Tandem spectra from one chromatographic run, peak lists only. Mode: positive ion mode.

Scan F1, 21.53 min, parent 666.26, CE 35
654.94 (81)
650.22 (32)
649.15 (29)
648.16 (65)
641.91 (18)
634.22 (39)
607.72 (12)
606.15 (16)
585.04 (37)
578.00 (43)
569.07 (10)
566.56 (20)
561.15 (21)
542.22 (53)
541.29 (19)
533.33 (15)
532.60 (100)
524.06 (20)
515.87 (16)
494.57 (10)
490.24 (11)
489.63 (10)
472.91 (18)
470.96 (13)
450.03 (15)
443.11 (21)
425.02 (34)
423.80 (16)
391.30 (10)
388.81 (35)
364.44 (13)
363.18 (13)
351.20 (11)
331.95 (13)
242.34 (12)
207.32 (74)

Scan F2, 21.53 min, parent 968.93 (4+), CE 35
1259.66 (39)
1253.92 (52)
1253.05 (69)
1248.42 (62)
1247.67 (36)
1243.74 (29)
1242.98 (38)
1242.16 (56)
1240.53 (56)
1237.42 (83)
1236.69 (44)
1228.13 (43)
1225.07 (32)
1221.22 (43)
1214.22 (30)
1210.89 (34)
1210.19 (51)
1207.85 (33)
1178.72 (33)
1170.18 (31)
1144.89 (34)
955.83 (65)
953.50 (100)
950.87 (65)
948.87 (78)
939.96 (53)
936.50 (86)
933.96 (59)
932.60 (50)
929.00 (42)
927.86 (57)
925.89 (43)
923.94 (33)
912.72 (31)
909.11 (53)
908.25 (67)

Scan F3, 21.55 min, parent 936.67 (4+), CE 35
1216.89 (44)
1211.51 (53)
1205.77 (47)
1202.06 (18)
1200.53 (100)
1197.69 (31)
1194.80 (27)
1188.36 (33)
1182.40 (19)
1181.52 (26)
1175.63 (22)
1173.59 (20)
1171.59 (24)
1168.35 (17)
1162.05 (34)
1155.64 (19)
1152.11 (28)
1141.29 (19)
1138.36 (31)
1137.40 (19)
1094.50 (16)
923.29 (17)
922.35 (17)
915.64 (19)
912.20 (46)
909.15 (36)
908.43 (41)
904.74 (33)
901.22 (34)
900.32 (53)
895.94 (31)
892.08 (19)
887.88 (16)
886.34 (24)
881.67 (26)
879.20 (27)

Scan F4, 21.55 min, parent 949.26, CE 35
932.63 (53)
931.97 (20)
931.00 (100)
906.23 (68)
841.47 (64)
821.80 (7)
786.75 (16)
742.25 (6)
707.07 (9)
697.78 (8)
655.23 (5)
595.00 (5)
562.00 (8)
542.23 (8)
519.10 (8)
507.36 (26)
427.21 (7)
347.46 (11)
309.36 (9)

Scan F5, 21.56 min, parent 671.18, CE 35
508.98 (6)
495.14 (4)
491.23 (1)
389.05 (1)
347.07 (100)
333.05 (1)
332.07 (5)

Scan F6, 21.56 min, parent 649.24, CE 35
631.26 (100)
626.21 (14)
617.02 (13)
613.31 (24)
605.11 (27)
597.22 (13)
586.07 (18)
583.03 (83)
573.23 (14)
567.70 (14)
559.06 (11)
545.11 (22)
519.07 (12)
518.28 (16)
517.12 (49)
516.48 (11)
491.07 (26)
486.64 (13)
485.34 (21)
482.10 (12)
479.67 (26)
479.05 (13)
473.19 (56)
466.31 (31)
436.77 (21)
430.31 (16)
417.17 (15)
395.29 (28)
384.99 (15)
379.02 (25)
355.43 (25)
347.07 (35)
309.23 (28)
289.34 (24)
274.34 (16)
225.09 (30)

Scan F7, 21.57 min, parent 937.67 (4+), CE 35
1217.05 (49)
1212.18 (48)
1211.48 (51)
1207.06 (28)
1206.07 (31)
1201.81 (22)
1200.87 (100)
1198.71 (24)
1197.89 (21)
1195.38 (23)
1194.66 (30)
1171.70 (26)
1168.37 (43)
1163.04 (37)
1154.80 (27)
1152.48 (39)
1138.62 (20)
1134.00 (25)
1131.60 (21)
1125.96 (28)
924.37 (28)
921.75 (54)
919.61 (33)
916.01 (23)
912.99 (37)
909.32 (40)
908.44 (21)
905.33 (37)
904.49 (34)
901.57 (45)
900.61 (40)
898.15 (25)
896.68 (41)
886.57 (23)
883.52 (26)
882.40 (20)

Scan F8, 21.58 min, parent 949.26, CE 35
931.29 (62)
930.69 (11)
917.26 (52)
905.15 (71)
856.19 (12)
833.49 (25)
787.27 (11)
775.49 (63)
743.07 (32)
722.31 (39)
710.10 (19)
700.91 (40)
690.71 (14)
687.42 (38)
682.17 (73)
643.18 (24)
609.24 (20)
599.37 (17)
548.48 (100)
479.21 (98)
449.25 (20)
382.39 (10)
353.36 (14)
302.00 (24)

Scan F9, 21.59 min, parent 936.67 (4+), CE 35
1216.48 (81)
1211.36 (78)
1205.53 (39)
1201.01 (42)
1200.09 (100)
1197.52 (43)
1194.07 (50)
1190.73 (30)
1178.26 (37)
1171.11 (37)
1167.39 (32)
1164.88 (31)
1163.81 (33)
1162.21 (38)
1150.08 (46)
1148.67 (41)
1141.32 (32)
1130.69 (36)
1110.46 (35)
923.68 (50)
921.81 (41)
921.03 (61)
919.06 (41)
917.09 (48)
915.21 (49)
912.45 (41)
911.39 (43)
908.81 (68)
907.96 (75)
904.65 (100)
900.69 (73)
899.82 (45)
897.12 (30)
896.12 (38)
891.37 (38)
872.53 (30)

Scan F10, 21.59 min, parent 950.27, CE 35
936.86 (44)
935.92 (70)
934.65 (17)
933.37 (85)
932.18 (12)
930.36 (48)
924.30 (18)
922.01 (100)
919.75 (13)
918.04 (6)
907.27 (51)
906.46 (87)
883.79 (73)
839.72 (15)
824.54 (8)
810.81 (26)
791.89 (30)
788.96 (3)
774.31 (11)
764.14 (11)
756.27 (34)
727.36 (31)
672.30 (29)
610.31 (21)
479.24 (17)
470.34 (14)
347.04 (26)
308.07 (10)

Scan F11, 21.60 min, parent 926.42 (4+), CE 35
1205.32 (21)
1202.50 (66)
1197.24 (100)
1196.37 (20)
1191.72 (22)
1190.65 (22)
1185.98 (82)
1183.61 (38)
1180.29 (17)
1178.07 (20)
1173.82 (33)
1167.39 (22)
1163.51 (24)
1158.71 (23)
1156.82 (28)
1153.92 (32)
1148.33 (33)
1147.65 (18)
1145.00 (18)
1137.73 (25)
1129.11 (22)
1126.59 (17)
1118.53 (18)
1116.50 (36)
1115.10 (18)
1102.12 (17)
912.72 (21)
910.74 (22)
902.14 (23)
898.05 (99)
895.28 (24)
894.48 (19)
893.67 (55)
890.51 (52)
875.96 (17)
869.88 (30)

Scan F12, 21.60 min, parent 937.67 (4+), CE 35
1220.81 (28)
1217.43 (36)
1216.71 (29)
1211.40 (38)
1206.77 (26)
1205.71 (26)
1200.80 (100)
1200.01 (21)
1198.18 (49)
1195.24 (24)
1181.85 (36)
1179.72 (24)
1172.98 (31)
1168.71 (23)
1167.92 (22)
1165.71 (34)
1156.31 (20)
1141.44 (20)
1136.30 (22)
1133.01 (26)
1130.40 (24)
1056.36 (22)
924.45 (42)
923.63 (22)
921.62 (68)
918.85 (26)
912.86 (87)
909.28 (31)
908.59 (42)
905.28 (33)
904.53 (42)
900.78 (53)
897.91 (36)
896.49 (37)
891.92 (22)
883.67 (28)

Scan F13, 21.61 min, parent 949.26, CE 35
930.91 (42)
913.58 (26)
901.29 (20)
897.45 (38)
895.38 (31)
837.97 (54)
829.44 (55)
820.35 (24)
803.06 (13)
775.99 (100)
769.57 (12)
723.60 (15)
715.93 (22)
679.56 (34)
652.21 (16)
640.83 (19)
625.06 (16)
617.41 (11)
531.10 (70)
480.26 (16)
479.20 (8)
461.94 (16)
358.72 (16)
330.14 (31)
325.32 (14)

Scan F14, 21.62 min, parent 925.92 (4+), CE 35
1202.56 (35)
1197.15 (100)
1191.47 (19)
1187.77 (14)
1186.64 (36)
1185.78 (26)
1183.41 (20)
1158.76 (20)
1157.25 (19)
1154.06 (27)
1153.24 (26)
1151.35 (17)
1147.71 (18)
1145.21 (20)
1137.97 (24)
1132.14 (16)
1126.95 (17)
1125.44 (17)
1119.45 (17)
1118.47 (15)
1102.08 (18)
1084.65 (22)
1069.93 (14)
912.78 (18)
910.67 (14)
908.19 (16)
904.57 (15)
901.98 (37)
898.54 (33)
897.79 (49)
894.55 (15)
893.76 (31)
890.29 (20)
877.40 (15)
872.80 (16)
841.45 (16)

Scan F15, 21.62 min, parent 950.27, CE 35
933.96 (100)
932.39 (18)
913.15 (66)
905.86 (35)
900.24 (7)
896.89 (21)
891.73 (13)
888.56 (31)
836.43 (33)
788.01 (11)
756.46 (8)
743.15 (4)
687.25 (20)
673.09 (23)
594.29 (16)
544.89 (43)
422.91 (8)
362.08 (9)

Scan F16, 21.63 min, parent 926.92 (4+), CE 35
1203.32 (29)
1202.42 (27)
1198.23 (16)
1197.49 (100)
1192.97 (20)
1192.06 (23)
1191.27 (21)
1186.91 (46)
1186.21 (44)
1183.98 (45)
1180.19 (24)
1177.44 (17)
1173.89 (20)
1170.93 (19)
1167.57 (16)
1157.72 (21)
1154.20 (34)
1151.25 (17)
1148.53 (16)
1138.36 (30)
1135.22 (20)
1119.07 (25)
1102.20 (20)
913.06 (15)
911.45 (17)
910.61 (15)
905.32 (17)
902.79 (16)
901.90 (21)
898.48 (53)
897.84 (40)
894.31 (31)
891.07 (45)
890.01 (44)
880.92 (15)
877.70 (15)

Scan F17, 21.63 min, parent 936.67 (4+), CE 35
1217.30 (27)
1216.42 (31)
1211.38 (59)
1210.47 (45)
1206.14 (28)
1204.98 (24)
1200.66 (63)
1199.95 (71)
1197.41 (25)
1175.09 (32)
1170.95 (21)
1168.52 (28)
1167.82 (22)
1167.00 (26)
1165.36 (41)
1161.93 (48)
1146.44 (22)
1135.23 (33)
1133.19 (24)
923.58 (27)
921.98 (22)
921.31 (57)
919.21 (23)
918.42 (42)
917.17 (22)
912.33 (33)
908.55 (100)
904.72 (51)
903.82 (41)
902.04 (26)
900.09 (31)
896.02 (32)
894.41 (23)
886.21 (25)
881.30 (25)
875.99 (28)

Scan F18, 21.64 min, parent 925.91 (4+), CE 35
1202.83 (24)
1202.18 (18)
1200.15 (13)
1197.51 (54)
1196.87 (70)
1192.53 (15)
1191.51 (36)
1190.59 (25)
1186.28 (49)
1185.65 (26)
1183.69 (22)
1179.53 (14)
1173.58 (16)
1164.54 (22)
1162.89 (15)
1154.04 (25)
1147.79 (21)
1138.04 (19)
1121.70 (21)
1119.25 (27)
1101.87 (17)
1087.49 (15)
910.71 (16)
901.79 (22)
898.06 (100)
894.51 (31)
893.77 (25)
890.52 (17)
889.66 (18)
888.76 (14)
885.75 (18)
877.64 (24)
875.59 (13)
869.49 (15)
865.77 (14)
861.88 (18)

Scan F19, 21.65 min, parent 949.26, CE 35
931.26 (17)
886.66 (16)
827.30 (41)
820.30 (100)
769.34 (70)
578.53 (18)
464.65 (97)

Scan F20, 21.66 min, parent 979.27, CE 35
948.87 (34)
947.33 (10)
941.29 (39)
936.13 (27)
917.88 (100)
913.82 (40)
877.20 (60)
839.56 (27)
817.20 (26)
673.55 (6)
502.41 (9)
500.93 (10)
498.98 (14)
479.12 (39)
388.87 (6)
352.97 (11)
343.26 (5)
342.36 (18)

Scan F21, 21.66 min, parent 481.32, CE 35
463.22 (30)
445.10 (100)
427.16 (16)
409.23 (2)
371.24 (88)
303.29 (15)

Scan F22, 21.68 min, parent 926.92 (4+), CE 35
1202.75 (42)
1197.99 (63)
1197.23 (67)
1196.37 (40)
1191.46 (27)
1188.47 (28)
1187.12 (54)
1186.21 (100)
1184.70 (26)
1183.79 (44)
1178.07 (24)
1174.02 (31)
1167.36 (41)
1160.88 (24)
1156.92 (27)
1151.09 (23)
1148.35 (37)
1147.36 (31)
1142.13 (20)
1138.33 (26)
1137.62 (33)
1127.21 (37)
1121.74 (22)
1109.69 (21)
1084.56 (23)
913.60 (23)
910.64 (23)
901.91 (27)
898.09 (84)
895.03 (44)
894.11 (67)
890.32 (49)
886.06 (22)
875.86 (25)
873.38 (22)
870.53 (35)

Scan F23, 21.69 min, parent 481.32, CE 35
463.18 (32)
445.14 (100)
427.16 (18)
409.43 (1)
371.32 (81)
347.28 (1)
303.24 (15)

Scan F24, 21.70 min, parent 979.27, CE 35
965.31 (52)
961.22 (59)
960.26 (16)
947.21 (33)
941.73 (32)
935.17 (13)
914.06 (100)
909.11 (21)
799.11 (10)
759.03 (10)
731.72 (33)
654.99 (76)
565.55 (44)
405.07 (32)
341.05 (36)
339.31 (17)
311.35 (14)

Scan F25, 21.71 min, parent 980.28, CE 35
963.27 (7)
962.32 (3)
953.47 (29)
950.06 (18)
898.35 (23)
829.80 (16)
805.49 (6)
800.14 (7)
782.52 (7)
740.49 (100)
736.28 (28)
726.26 (9)
722.45 (40)
643.30 (18)
624.51 (17)
565.63 (4)
539.53 (6)
536.73 (7)
503.25 (3)
501.47 (4)
389.32 (14)
359.24 (3)
339.00 (4)
321.17 (5)
301.23 (10)

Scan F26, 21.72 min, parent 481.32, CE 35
463.16 (31)
445.22 (100)
427.29 (21)
371.24 (95)
303.25 (18)

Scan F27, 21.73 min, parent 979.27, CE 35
967.68 (29)
965.99 (40)
963.05 (56)
957.48 (24)
942.89 (100)
922.71 (44)
839.44 (6)
833.18 (7)
817.48 (6)
677.42 (7)
649.06 (3)
608.78 (15)
555.27 (20)
346.23 (4)

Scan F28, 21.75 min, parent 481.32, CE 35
463.12 (26)
445.19 (100)
427.15 (18)
409.32 (1)
371.17 (80)
347.18 (2)
303.30 (16)

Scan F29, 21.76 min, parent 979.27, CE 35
961.47 (100)
816.88 (45)
803.00 (12)
505.31 (30)

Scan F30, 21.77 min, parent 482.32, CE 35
473.93 (2)
472.70 (6)
466.12 (5)
465.22 (1)
464.40 (34)
463.42 (8)
455.13 (3)
454.18 (3)
446.24 (100)
444.01 (1)
437.98 (2)
429.00 (1)
428.07 (5)
426.06 (1)
420.59 (5)
410.30 (1)
392.38 (2)
385.93 (1)
372.32 (57)
371.32 (20)
362.26 (2)
361.45 (3)
360.71 (2)
338.28 (1)
319.16 (1)
316.29 (2)
304.30 (11)
303.15 (5)
269.49 (2)
260.19 (2)
217.97 (2)
175.25 (2)
172.40 (2)
170.17 (1)

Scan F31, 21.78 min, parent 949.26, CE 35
931.21 (100)
917.17 (24)
905.75 (67)
889.23 (21)
507.26 (49)
403.97 (22)
386.57 (34)

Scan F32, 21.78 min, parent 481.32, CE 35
463.19 (30)
445.19 (100)
427.28 (16)
371.21 (94)
303.23 (16)

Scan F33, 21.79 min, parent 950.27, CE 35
933.84 (100)
932.59 (16)
927.38 (66)
918.16 (24)
842.78 (30)
774.25 (5)
770.22 (9)
758.49 (16)
680.61 (12)
643.01 (21)
625.03 (27)
614.27 (22)
479.22 (21)

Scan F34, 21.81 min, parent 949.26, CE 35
931.22 (100)
919.31 (13)
916.93 (40)
913.23 (30)
757.12 (82)
738.42 (48)
611.37 (55)
486.18 (9)
365.18 (34)

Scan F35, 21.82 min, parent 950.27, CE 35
932.54 (5)
913.13 (43)
908.83 (100)
905.88 (4)
900.56 (13)
897.36 (52)
801.59 (11)
788.22 (29)
774.28 (7)
773.01 (7)
770.41 (15)
723.23 (24)
666.89 (20)
659.95 (12)
485.53 (6)
479.27 (7)

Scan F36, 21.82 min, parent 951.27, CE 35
933.38 (96)
919.49 (45)
915.28 (17)
902.62 (46)
900.99 (13)
900.30 (22)
888.70 (47)
885.76 (17)
859.80 (96)
822.64 (8)
803.34 (100)
768.81 (20)
698.49 (17)
696.09 (17)
520.14 (62)
456.29 (19)
390.07 (20)
382.02 (10)

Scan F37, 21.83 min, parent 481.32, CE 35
471.82 (2)
463.33 (26)
462.72 (2)
445.25 (100)
436.83 (2)
435.23 (1)
427.32 (16)
391.08 (1)
371.19 (92)
351.32 (1)
319.22 (2)
303.15 (15)
285.04 (2)

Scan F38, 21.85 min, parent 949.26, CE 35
916.82 (23)
905.05 (55)
786.81 (22)
722.20 (32)
705.65 (13)
685.18 (31)
642.34 (20)
636.45 (35)
605.34 (100)
507.14 (29)

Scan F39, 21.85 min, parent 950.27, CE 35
932.26 (25)
918.07 (39)
906.83 (6)
890.12 (100)
878.06 (26)
844.25 (54)
787.44 (16)
737.52 (42)
557.00 (6)
353.21 (6)
348.37 (4)

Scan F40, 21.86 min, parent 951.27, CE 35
933.27 (86)
930.96 (61)
927.15 (13)
926.34 (6)
924.10 (6)
919.52 (100)
901.13 (4)
823.16 (8)
818.49 (13)
804.68 (69)
791.31 (14)
774.93 (5)
739.28 (20)
709.27 (35)
652.86 (22)
551.17 (32)
470.16 (7)

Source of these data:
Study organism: Spinacia oleracea
Acquired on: LTQ-FT (Thermo Fisher Scientific)
Sample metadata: cultivar: Wasesaradaakari; organism: Spinacia oleracea; tissue: leaf
Project: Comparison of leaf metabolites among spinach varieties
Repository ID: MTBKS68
